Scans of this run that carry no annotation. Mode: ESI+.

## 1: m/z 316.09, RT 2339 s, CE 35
strong (>30%): 177.63 261.03 273.10 300.14 301.09 307.96 309.11
medium (5-30%): 147.21 158.33 181.72 184.17 200.25 242.44 245.07 258.05 260.38 267.31 270.22 271.99 274.72 285.30 286.25 287.35 288.07 293.86 296.06 297.45 298.16

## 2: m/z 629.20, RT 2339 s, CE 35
strong (>30%): 223.10 355.22 356.18 370.97 371.92 446.02 582.94 593.75 610.50 611.32 613.63
medium (5-30%): 206.79 224.10 267.04 267.96 415.17 429.65 444.87 529.82 543.17 576.79 580.72 585.05 586.30 592.60 596.96 612.19 614.83

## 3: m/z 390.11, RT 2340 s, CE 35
strong (>30%): 307.96 344.21 372.39 376.11
medium (5-30%): 137.12 164.14 164.93 179.33 191.30 206.79 251.41 275.15 298.34 312.12 320.09 321.78 333.76 343.11 345.97 348.68 349.39 352.10 358.30 362.98 367.15 371.39 375.08 382.27

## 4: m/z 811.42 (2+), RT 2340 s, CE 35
strong (>30%): 679.89 680.53 736.27 737.02
medium (5-30%): 456.25 666.11 722.67 728.09 737.86 788.09 788.92 793.53 801.78 994.47 1065.44 1066.47 1164.57 1165.54 1166.62 1221.56 1222.59
weak (<5%): 666.99 681.38 723.50 792.82 995.45

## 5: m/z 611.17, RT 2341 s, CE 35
strong (>30%): 397.22 398.24 448.15 449.21 578.19
medium (5-30%): 195.06 236.14 365.27 366.20 368.13 369.17 399.14 436.32 437.19 450.28 579.32
weak (<5%): 196.16 592.19 593.39

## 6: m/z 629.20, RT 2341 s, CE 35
strong (>30%): 223.00 354.99 370.91 372.00 445.91 610.60
medium (5-30%): 207.15 208.15 240.60 267.06 281.04 355.95 414.45 417.24 430.06 445.27 549.17 549.91 562.71 569.57 579.68 592.93 593.71 599.45 609.04 611.49 613.79 614.90

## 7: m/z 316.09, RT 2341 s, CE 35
strong (>30%): 261.08 273.19 279.06 297.74 300.32
medium (5-30%): 133.33 135.25 150.32 208.03 228.89 233.14 249.94 251.05 253.57 259.12 272.52 275.08 282.99 284.35 286.04 286.92 288.53 289.89 294.26 298.44 299.27 307.51 308.86

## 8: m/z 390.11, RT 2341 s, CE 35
strong (>30%): 307.85 344.17 347.53 371.17 372.26 375.33
medium (5-30%): 137.08 152.32 164.05 165.23 207.05 232.00 296.63 297.74 298.37 314.22 318.95 322.24 333.94 343.22 349.06 357.61 359.14 360.67 362.38 373.33 374.11 380.89

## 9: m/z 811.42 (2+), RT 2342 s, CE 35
strong (>30%): 680.08 736.40 737.05 1164.58
medium (5-30%): 456.17 665.73 666.35 681.01 722.68 727.63 728.65 738.08 788.14 789.07 793.72 801.74 994.50 1065.46 1066.51 1165.60 1166.51 1221.66 1222.71
weak (<5%): 308.31 723.60

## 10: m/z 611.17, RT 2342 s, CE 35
strong (>30%): 397.23 398.23 448.15 449.24 578.23
medium (5-30%): 195.07 196.11 236.12 365.22 366.23 368.15 369.20 399.19 436.31 437.20 450.23 579.28
weak (<5%): 237.20 592.40 593.31

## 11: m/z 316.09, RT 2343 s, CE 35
strong (>30%): 261.06 272.87 279.05 297.30
medium (5-30%): 114.43 132.95 144.11 160.91 181.18 192.80 203.18 221.96 227.21 243.36 244.97 256.38 258.10 287.29 288.12 293.31 294.74 298.31 299.55 300.35 302.55 306.77 308.02 313.04

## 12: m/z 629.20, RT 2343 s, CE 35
strong (>30%): 223.09 354.96 356.16 371.01 371.99 445.97 610.36 611.24
medium (5-30%): 207.11 208.00 224.15 266.96 267.99 375.21 444.94 455.84 486.54 514.67 548.75 569.84 571.36 583.08 593.13 593.79 595.07 604.06 613.36 614.17

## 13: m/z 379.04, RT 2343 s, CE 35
strong (>30%): 309.92 310.92

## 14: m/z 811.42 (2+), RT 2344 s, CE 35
strong (>30%): 679.82 680.51 736.35 737.09 788.04
medium (5-30%): 666.09 681.45 722.64 723.53 737.90 789.08 793.25 794.00 801.66 994.46 1065.49 1066.52 1164.55 1165.58 1221.60 1222.62
weak (<5%): 308.28 728.02 1166.61

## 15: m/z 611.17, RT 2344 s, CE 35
strong (>30%): 397.25 398.27 448.16 449.21
medium (5-30%): 195.10 196.16 236.08 237.16 365.22 366.22 368.22 369.21 399.33 436.28 437.19 450.24 578.25 579.34
weak (<5%): 593.23

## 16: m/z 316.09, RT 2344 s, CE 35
strong (>30%): 133.03 260.42 261.07 273.08 288.25 298.11 300.12 301.21 306.70
medium (5-30%): 150.45 160.07 162.12 187.18 203.20 205.12 224.03 227.37 232.98 238.12 252.00 255.01 261.90 279.09 279.96 286.13 295.76 297.41 307.53

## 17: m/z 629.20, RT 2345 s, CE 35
strong (>30%): 354.98 356.05 370.99 372.00 446.00 610.57 611.34
medium (5-30%): 207.22 223.06 224.10 267.25 268.08 284.88 342.23 443.21 444.92 452.50 495.16 506.28 582.62 592.78 593.68 605.39 609.52 612.37 613.09 613.95 623.42

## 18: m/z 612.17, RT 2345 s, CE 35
strong (>30%): 397.34 398.30 399.28 449.25 450.24 579.27
medium (5-30%): 195.12 196.14 366.32 367.27 368.25 369.21 370.22 400.35 436.27 437.16 438.28 448.24 451.29 580.40 593.23 594.28
weak (<5%): 197.22 236.18 237.23

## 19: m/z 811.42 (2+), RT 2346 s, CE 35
strong (>30%): 736.59
medium (5-30%): 666.08 679.86 680.55 722.67 727.97 737.59 788.14 788.99 1065.45 1164.51 1165.49 1221.53
weak (<5%): 792.96 793.79 801.73 1066.45 1222.61

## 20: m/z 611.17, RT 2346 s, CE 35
strong (>30%): 397.26 398.27 448.27 449.22
medium (5-30%): 195.18 196.18 236.19 365.22 366.24 368.24 369.27 399.23 436.23 437.18 450.14 577.73 578.33 579.39 592.35
weak (<5%): 237.16

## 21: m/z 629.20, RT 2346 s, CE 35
strong (>30%): 222.98 356.07 371.15 372.01 593.75 610.45 611.31
medium (5-30%): 191.30 207.28 224.18 267.18 354.98 370.37 389.07 415.16 416.34 429.89 442.96 445.13 445.87 485.30 539.05 577.98 583.11 593.01 605.58 613.20 614.85

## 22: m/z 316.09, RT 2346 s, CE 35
strong (>30%): 260.99 273.01 275.05 294.80 297.54 298.22 300.14 315.70
medium (5-30%): 120.12 135.07 162.27 176.09 213.10 250.11 252.40 257.23 259.04 262.23 270.10 271.02 271.80 274.10 279.05 287.95 288.58 301.07 307.18 308.46

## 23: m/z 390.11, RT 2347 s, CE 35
strong (>30%): 307.96 371.22
medium (5-30%): 165.07 269.38 278.14 286.99 297.26 298.30 304.93 314.51 321.94 330.05 334.01 335.03 343.96 345.88 348.88 354.09 360.93 362.03 367.06 372.45 373.23 375.07 376.23 381.12 386.86 390.41

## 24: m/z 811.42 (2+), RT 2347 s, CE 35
strong (>30%): 679.80 680.52 736.36 737.11 788.16
medium (5-30%): 666.11 722.64 728.14 788.98 792.79 793.52 794.16 801.76 994.51 1065.54 1066.59 1164.54 1165.56 1166.55 1221.62 1222.67
weak (<5%): 308.23 723.56

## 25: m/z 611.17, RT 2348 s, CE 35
strong (>30%): 397.27 398.25 448.25 449.26 578.35
medium (5-30%): 195.10 196.12 236.16 366.35 368.25 369.25 399.23 436.24 437.23 450.25 579.36 593.22
weak (<5%): 367.43

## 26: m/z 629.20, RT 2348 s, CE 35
strong (>30%): 191.15 355.08 356.15 370.94 371.96 446.01 593.48 610.25 611.30
medium (5-30%): 207.16 223.01 224.16 241.18 251.10 267.08 268.01 270.22 411.27 429.92 445.01 503.16 555.17 582.42 585.24 594.15 598.83 600.13 605.31

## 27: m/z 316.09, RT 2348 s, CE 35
strong (>30%): 244.99 261.09 273.03 288.09 297.48 308.23
medium (5-30%): 134.16 152.02 156.24 161.84 192.29 201.92 207.19 250.31 252.35 255.33 270.01 271.74 274.14 279.79 289.35 294.69 295.64 298.34 300.22 301.24 301.85 306.35

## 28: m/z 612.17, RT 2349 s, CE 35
strong (>30%): 397.25 398.29 399.24 449.24 450.20 579.20
medium (5-30%): 195.14 196.20 236.19 365.33 366.28 367.31 369.18 370.26 400.37 436.20 437.19 438.26 448.21 451.29 593.26
weak (<5%): 237.15 580.46 594.26

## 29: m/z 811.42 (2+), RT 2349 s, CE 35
strong (>30%): 680.08 736.61
medium (5-30%): 665.82 666.51 681.08 722.35 723.07 737.50 787.84 788.54 793.32 801.73 1065.43 1164.55 1165.55 1221.65
weak (<5%): 727.80 1066.50 1222.63

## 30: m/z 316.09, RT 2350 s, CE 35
strong (>30%): 260.89 273.18 279.53 297.78 300.35
medium (5-30%): 118.25 120.12 133.91 172.36 192.01 214.79 216.10 233.42 244.18 249.30 250.18 251.40 261.56 270.44 274.05 283.40 288.14 289.90 294.60 296.03 298.92 306.84 308.18

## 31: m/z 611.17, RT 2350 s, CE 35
strong (>30%): 397.17 398.21 448.29 449.21 578.23
medium (5-30%): 195.09 236.11 366.22 368.26 369.28 399.19 436.16 437.07 450.28 579.19 593.37
weak (<5%): 196.15 365.25 435.22 592.21

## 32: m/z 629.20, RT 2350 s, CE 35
strong (>30%): 207.00 223.16 355.24 356.16 370.36 371.02 372.04 445.03 446.00 583.14 592.90 593.66 610.42 611.37
medium (5-30%): 240.43 267.17 268.18 282.01 341.37 412.03 415.34 506.15 556.42 573.78 609.68 612.73 613.90 614.99

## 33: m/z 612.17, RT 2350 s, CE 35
strong (>30%): 397.26 398.23 399.23 449.19 450.19 579.28
medium (5-30%): 195.20 196.15 236.23 237.09 365.29 366.29 367.22 368.13 369.22 370.18 400.32 436.29 437.20 438.29 448.31 451.27 580.28 593.37 594.30

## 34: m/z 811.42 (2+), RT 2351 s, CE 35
strong (>30%): 680.11 736.58
medium (5-30%): 666.08 681.08 722.60 737.49 788.13 789.09 793.23 794.13 801.62 1065.46 1164.50 1165.49
weak (<5%): 1221.52 1222.58

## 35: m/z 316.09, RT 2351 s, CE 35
strong (>30%): 261.13 272.51 273.22 288.26 293.30 294.33 297.25 298.41 300.42
medium (5-30%): 133.19 151.09 246.14 250.20 255.35 259.26 260.51 263.26 265.05 268.15 269.16 270.37 274.27 275.25 284.34 295.24 299.37 302.10 302.71

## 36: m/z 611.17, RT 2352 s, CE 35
strong (>30%): 397.29 398.21 448.18 449.16 578.27
medium (5-30%): 195.08 236.10 365.25 366.20 369.24 399.28 436.18 437.15 450.12 579.20
weak (<5%): 196.04 368.18 593.33

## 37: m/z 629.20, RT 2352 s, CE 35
strong (>30%): 223.21 355.01 356.13 370.84 371.97 610.30
medium (5-30%): 207.06 208.25 267.06 342.16 370.09 389.46 415.31 445.05 446.05 542.43 548.48 562.00 576.71 583.03 592.66 593.50 606.33 611.25 612.43 613.81 614.89 620.42

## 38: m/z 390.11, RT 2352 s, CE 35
strong (>30%): 308.01 372.15
medium (5-30%): 136.98 149.20 163.96 165.03 248.22 251.45 297.03 297.98 304.34 322.07 327.86 329.74 333.46 343.15 344.24 346.14 347.09 349.05 354.05 359.09 371.34 374.88 375.92 377.76 380.90 382.13

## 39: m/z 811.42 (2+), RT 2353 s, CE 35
strong (>30%): 679.86 680.53 736.31 737.01 788.16
medium (5-30%): 666.20 681.48 722.65 728.02 737.99 789.08 793.16 793.96 801.78 994.35 1065.51 1066.51 1164.53 1165.45 1221.58 1222.61
weak (<5%): 308.24 456.30 995.50 1166.44

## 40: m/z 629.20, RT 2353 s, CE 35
strong (>30%): 223.05 356.12 370.97 371.95 445.90 593.17 610.29 611.30
medium (5-30%): 207.14 224.25 240.24 268.27 297.02 342.40 354.85 415.78 429.08 430.05 479.41 484.52 505.89 579.30 583.14 593.96 599.66 605.94 612.37 614.66

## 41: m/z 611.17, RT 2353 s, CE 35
strong (>30%): 397.23 398.22 448.16 449.17 578.26
medium (5-30%): 195.06 196.16 236.24 366.30 368.20 369.18 399.28 436.16 437.20 450.25 579.34 593.23
weak (<5%): 365.24

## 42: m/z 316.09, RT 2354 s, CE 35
strong (>30%): 260.91 273.28 298.18 300.29
medium (5-30%): 148.07 176.43 177.24 189.16 201.02 222.14 224.13 258.54 262.30 265.41 270.14 274.87 278.20 279.08 280.19 286.36 288.18 294.60 297.07 301.10 303.49 306.20 307.68 308.49

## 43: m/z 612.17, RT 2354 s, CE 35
strong (>30%): 397.23 398.26 399.34 449.26 450.18 579.41
medium (5-30%): 195.21 196.19 237.20 366.25 367.22 368.15 369.25 370.31 400.33 436.29 437.26 438.18 448.21 451.20 580.45 594.27
weak (<5%): 365.26 593.25

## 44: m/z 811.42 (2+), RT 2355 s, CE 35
strong (>30%): 679.90 736.59
medium (5-30%): 666.08 680.54 722.71 737.54 788.08 793.65 801.70 1065.46 1164.54 1165.54 1221.56
weak (<5%): 728.06 789.10 994.44 1066.51 1222.60

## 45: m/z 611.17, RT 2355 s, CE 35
strong (>30%): 397.27 398.25 448.28 449.25 578.20
medium (5-30%): 195.07 196.19 236.27 237.18 365.23 366.23 368.30 369.24 399.29 436.21 437.22 450.29 579.26
weak (<5%): 592.25 593.31

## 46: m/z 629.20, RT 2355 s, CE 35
strong (>30%): 355.02 356.01 371.02 371.97 445.87 593.72 610.22 611.25
medium (5-30%): 207.16 222.97 224.30 267.00 268.09 297.20 369.97 388.00 444.78 482.58 542.99 583.02 583.95 590.87 592.09 596.25 599.99 601.50 613.13 614.20

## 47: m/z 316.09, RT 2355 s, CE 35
strong (>30%): 260.98 273.05 288.11 297.21 298.14 301.58 308.24
medium (5-30%): 190.11 199.96 213.32 232.20 237.93 238.89 262.24 271.25 274.19 275.13 280.36 281.28 283.34 284.43 287.17 293.25 294.32 300.11 303.61 306.74 308.87

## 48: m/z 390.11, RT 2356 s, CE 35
strong (>30%): 307.90 344.17 371.39 372.43 375.09
medium (5-30%): 137.12 164.14 242.40 255.33 274.22 298.01 314.36 316.66 322.08 331.41 332.85 334.31 342.51 343.37 346.87 349.04 350.73 354.28 357.16 357.99 361.48 373.93 375.92

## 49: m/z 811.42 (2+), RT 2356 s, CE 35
strong (>30%): 679.80 680.51 736.55
medium (5-30%): 666.04 722.60 737.58 788.12 793.14 801.73 1065.51 1164.55 1165.57 1221.55 1222.59
weak (<5%): 794.15 1066.51

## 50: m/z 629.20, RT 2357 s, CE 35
strong (>30%): 222.95 355.07 355.98 371.11 372.08 445.96 583.27 593.27 593.95 610.42 611.32
medium (5-30%): 192.14 207.16 224.15 267.09 268.06 282.19 311.48 415.14 430.08 445.10 540.26 579.38 596.48 609.20 612.62 613.76 615.12

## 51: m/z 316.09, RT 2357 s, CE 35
strong (>30%): 254.51 261.01 272.71 273.37 287.24 288.05 289.51 298.47 300.12 301.07
medium (5-30%): 135.25 175.25 185.01 189.30 198.34 199.06 220.83 237.36 240.72 250.28 251.09 263.13 271.50 274.66 295.64 297.53 306.66 308.65

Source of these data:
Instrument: LTQ-FT (Thermo Fisher Scientific)
Sample: a blank or control run
Study: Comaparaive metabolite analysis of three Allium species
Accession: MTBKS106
